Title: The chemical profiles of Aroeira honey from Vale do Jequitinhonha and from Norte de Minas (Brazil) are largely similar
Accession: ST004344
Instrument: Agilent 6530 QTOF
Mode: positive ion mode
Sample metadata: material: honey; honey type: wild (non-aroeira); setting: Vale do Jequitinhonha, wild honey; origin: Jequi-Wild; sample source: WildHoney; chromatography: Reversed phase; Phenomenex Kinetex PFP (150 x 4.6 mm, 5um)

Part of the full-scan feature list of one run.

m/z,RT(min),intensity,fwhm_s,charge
280.118,4.78,3.3e3,22,-
179.070,4.79,1.2e3,12,-
300.145,4.80,1.1e3,3,-
112.996,4.81,1.1e3,5,-
162.111,4.82,9.4e2,13,-
297.240,4.83,2.0e3,39,-
142.947,4.83,1.2e3,7,-
134.893,4.83,2.3e3,19,-
152.981,4.83,1.5e3,11,-
282.134,4.84,1.6e3,26,-
309.121,4.84,1.3e3,12,-
241.030,4.84,1.1e3,12,-
144.102,4.85,2.3e3,10,-
194.082,4.85,1.1e3,22,-
180.975,4.86,1.2e3,7,-
122.058,4.87,1.1e3,8,-
298.129,4.88,1.8e3,26,-
194.118,4.89,1.0e3,5,-
109.944,4.91,1.5e3,9,-
212.129,4.91,1.1e3,12,-
122.097,4.92,2.2e3,5,-
134.893,4.92,1.7e3,31,-
233.137,4.92,1.2e3,17,-
361.111,4.93,2.4e3,30,-
216.123,4.93,1.5e3,10,-
149.062,4.93,1.4e3,4,-
308.114,4.94,3.9e3,24,-
425.196,4.94,1.1e3,4,-
196.952,4.94,1.0e3,4,-
126.986,4.94,9.4e2,5,-
342.155,4.95,2.4e3,23,-
309.122,4.96,1.5e3,7,-
144.103,4.97,2.5e3,20,-
128.071,4.98,2.4e3,12,-
346.141,4.98,1.5e3,17,-
330.088,4.99,1.7e3,10,-
345.058,4.99,1.5e3,8,-
233.139,4.99,9.5e2,9,-
133.103,4.99,9.5e2,6,-
365.107,4.99,2.9e3,12,-
236.150,4.99,1.3e3,18,-
489.119,4.99,1.3e3,16,-
332.987,4.99,1.1e3,8,-
152.904,5.00,2.9e3,75,-
347.095,5.00,2.1e3,14,-
108.081,5.00,1.5e3,5,-
312.142,5.00,1.2e3,17,-
331.100,5.01,2.0e3,14,-
166.959,5.01,1.7e3,74,-
220.030,5.01,1.6e3,4,-
318.006,5.01,1.1e3,8,-
103.055,5.02,1.7e3,7,-
219.049,5.02,1.6e3,21,-
491.137,5.02,1.3e3,10,-
143.034,5.03,3.4e3,15,-
137.060,5.03,3.0e3,9,-
120.051,5.03,2.1e3,9,-
300.145,5.03,1.5e3,13,-
118.066,5.04,2.6e3,7,-
109.065,5.04,2.2e3,7,-
180.067,5.04,1.0e3,8,-
107.050,5.04,2.2e3,10,-
144.101,5.04,1.9e3,6,-
126.967,5.04,1.1e3,5,-
149.062,5.05,1.3e3,4,-
141.959,5.05,1.2e3,16,-
358.151,5.05,1.2e3,16,-
277.188,5.05,1.0e3,8,-
330.156,5.06,2.6e3,8,1
233.135,5.06,1.1e3,16,-
174.124,5.07,1.8e3,5,-
314.092,5.08,1.9e3,8,1
294.208,5.08,1.4e3,2,-
353.306,5.08,1.3e3,8,-
317.144,5.08,1.1e3,4,-
102.944,5.09,1.1e3,22,-
325.270,5.09,1.0e3,3,-
122.097,5.10,3.6e3,4,-
124.042,5.10,1.8e3,5,-
109.944,5.10,1.6e3,5,-
125.927,5.10,1.3e3,3,-
303.146,5.10,1.1e3,15,-
273.095,5.10,2.1e3,16,1
309.120,5.10,1.6e3,20,-
338.122,5.10,1.2e3,18,-
317.139,5.10,1.1e3,12,-
196.952,5.10,9.6e2,3,-
365.135,5.11,1.4e3,7,-
301.200,5.12,1.1e3,5,-
140.956,5.13,2.1e3,12,-
219.048,5.13,1.5e3,16,-
220.081,5.13,1.1e3,18,-
273.186,5.14,1.1e3,16,-
100.933,5.15,1.7e3,9,-
150.091,5.15,1.3e3,8,-
125.022,5.15,1.1e3,9,-
158.997,5.16,1.0e3,3,-
301.091,5.17,1.4e3,8,-
128.107,5.17,1.3e3,16,-
180.980,5.17,1.1e3,5,-
229.155,5.18,2.9e3,48,-
231.142,5.18,2.0e3,16,-
297.243,5.20,1.9e3,5,-
104.009,5.20,1.2e3,13,-
324.142,5.20,1.2e3,10,-
161.066,5.21,3.4e3,27,-
122.097,5.21,2.5e3,4,-
125.024,5.21,1.3e3,21,-
124.963,5.21,1.1e3,2,-
198.932,5.21,9.9e2,10,-
366.120,5.21,9.8e2,6,-
122.055,5.21,1.3e3,7,-
111.044,5.22,1.2e3,9,-
317.139,5.22,1.2e3,9,-
219.045,5.22,1.0e3,4,-
294.205,5.23,1.6e3,3,-
152.981,5.23,1.3e3,21,-
488.178,5.23,1.3e3,9,-
141.959,5.23,1.1e3,10,-
126.949,5.24,1.0e3,29,-
310.128,5.25,1.1e3,6,-
287.116,5.26,1.2e3,3,-
286.093,5.26,1.9e3,11,-
275.109,5.26,1.2e3,3,-
221.095,5.27,9.5e2,4,-
287.076,5.28,1.7e3,10,-
381.101,5.28,9.9e2,12,-
312.143,5.29,1.4e3,8,-
207.035,5.29,1.3e3,3,-
157.077,5.30,1.8e3,7,-
114.971,5.30,9.4e2,11,-
311.073,5.31,2.3e3,6,-
158.060,5.31,2.0e3,7,-
216.124,5.31,1.4e3,21,-
332.989,5.31,1.2e3,13,-
175.087,5.31,3.6e3,7,-
365.107,5.31,1.9e3,23,1
204.062,5.31,1.3e3,5,-
203.082,5.32,3.5e3,6,-
130.066,5.32,3.4e3,6,-
221.091,5.32,1.9e3,5,-
265.025,5.32,1.5e3,32,-
132.045,5.33,2.1e3,7,-
287.073,5.33,1.7e3,4,-
148.076,5.33,9.4e2,23,-
241.156,5.34,3.3e3,27,1
109.944,5.34,1.6e3,3,-
122.097,5.35,2.9e3,3,-
140.956,5.35,1.9e3,7,-
180.976,5.35,1.2e3,8,-
353.303,5.35,1.1e3,15,-
924.016,5.35,1.0e3,88,-
141.959,5.38,1.2e3,7,-
105.035,5.38,1.1e3,9,-
231.142,5.39,9.6e2,5,-
316.995,5.40,1.3e3,20,-
126.965,5.40,1.0e3,5,-
279.160,5.41,1.7e3,32,-
250.162,5.41,1.3e3,6,-
259.136,5.41,9.8e2,10,-
181.097,5.42,1.4e3,6,-
234.150,5.42,1.9e3,29,-
287.111,5.42,1.4e3,11,-
116.933,5.42,1.3e3,14,-
340.144,5.43,1.2e3,6,-
113.023,5.43,1.0e3,12,-
164.987,5.44,1.4e3,6,-
284.149,5.44,1.3e3,5,-
239.997,5.44,1.2e3,4,-
236.150,5.44,1.1e3,17,-
182.997,5.45,2.7e3,6,-
146.061,5.45,2.3e3,6,-
239.995,5.45,1.1e3,4,-
325.272,5.45,1.1e3,23,-
126.950,5.45,1.0e3,25,-
219.047,5.46,1.5e3,10,-
122.056,5.46,1.4e3,8,-
114.949,5.46,1.3e3,14,-
478.191,5.46,1.3e3,9,-
135.044,5.46,1.2e3,19,-
122.967,5.47,1.9e3,19,-
136.992,5.47,1.3e3,3,-
316.999,5.47,9.5e2,6,-
430.158,5.48,3.0e3,7,1
347.095,5.48,1.5e3,7,-
167.034,5.48,1.4e3,22,-
441.298,5.48,1.2e3,29,-
141.959,5.48,1.1e3,14,-
145.050,5.48,1.4e3,6,-
361.114,5.48,1.3e3,7,-
232.062,5.49,2.5e3,6,-
204.064,5.49,1.7e3,7,-
358.151,5.49,1.4e3,21,-
340.139,5.50,2.2e3,12,-
134.943,5.50,1.0e3,7,-
194.081,5.50,1.0e3,8,-
438.198,5.51,3.6e3,18,-
102.128,5.51,2.5e3,46,-
446.794,5.51,9.7e2,5,-
109.944,5.52,1.9e3,4,-
